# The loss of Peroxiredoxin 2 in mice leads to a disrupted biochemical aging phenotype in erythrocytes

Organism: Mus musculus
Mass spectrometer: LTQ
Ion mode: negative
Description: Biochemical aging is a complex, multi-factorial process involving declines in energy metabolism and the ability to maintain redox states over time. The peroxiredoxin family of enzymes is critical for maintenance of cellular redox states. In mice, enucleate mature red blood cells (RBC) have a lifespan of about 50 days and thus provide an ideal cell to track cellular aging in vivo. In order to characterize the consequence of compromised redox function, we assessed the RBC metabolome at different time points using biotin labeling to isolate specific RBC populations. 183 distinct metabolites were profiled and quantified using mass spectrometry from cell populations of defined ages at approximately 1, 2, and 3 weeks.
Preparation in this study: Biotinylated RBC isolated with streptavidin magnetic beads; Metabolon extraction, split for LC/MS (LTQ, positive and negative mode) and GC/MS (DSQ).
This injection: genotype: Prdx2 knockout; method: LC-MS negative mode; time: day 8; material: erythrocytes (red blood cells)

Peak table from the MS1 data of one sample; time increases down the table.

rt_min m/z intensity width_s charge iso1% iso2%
5.89 372.8 1.6e4 6 - - -
5.89 839.5 1.2e4 8 - - -
5.89 689.5 8.1e3 9 - - -
5.89 525.5 7.9e3 2 1 34 -
5.89 422.8 7.4e3 3 - - -
5.89 793.6 6.0e3 9 - - -
5.89 412.8 9.6e3 6 - - -
5.89 653.7 8.8e3 2 - - -
5.89 556.2 8.3e3 2 - - -
5.89 372.2 6.4e3 4 - - -
5.89 896.2 5.0e3 2 - - -
5.89 432.7 2.9e3 4 - - -
5.90 341.3 9.3e3 5 1 31 -
5.90 562.6 8.2e3 9 - - -
5.90 524.6 7.3e3 4 - - -
5.90 775.6 7.0e3 2 - - -
5.90 675.9 6.9e3 6 - - -
5.90 508.6 6.4e3 4 - - -
5.90 387.2 5.8e3 9 - - -
5.90 535.9 4.8e3 2 - - -
5.91 357.1 1.1e4 2 - - -
5.91 555.6 9.8e3 3 1 31 -
5.91 570.0 9.5e3 4 - - -
5.91 257.3 8.8e3 12 - - -
5.91 262.3 6.6e3 8 - - -
5.91 437.4 5.0e3 9 - - -
5.91 851.3 4.7e3 7 1 50 -
5.91 493.5 4.4e3 4 - - -
5.91 682.8 4.2e3 10 - - -
5.91 247.1 3.8e3 2 - - -
5.91 597.1 2.8e3 4 - - -
5.91 419.5 1.1e4 6 - - -
5.91 779.8 1.0e4 5 - - -
5.91 817.5 9.3e3 7 - - -
5.91 462.6 8.6e3 4 - - -
5.91 694.4 7.8e3 7 - - -
5.91 497.3 4.8e3 3 - - -
5.92 250.3 1.2e4 5 - - -
5.92 806.0 9.3e3 2 - - -
5.92 818.6 9.1e3 7 - - -
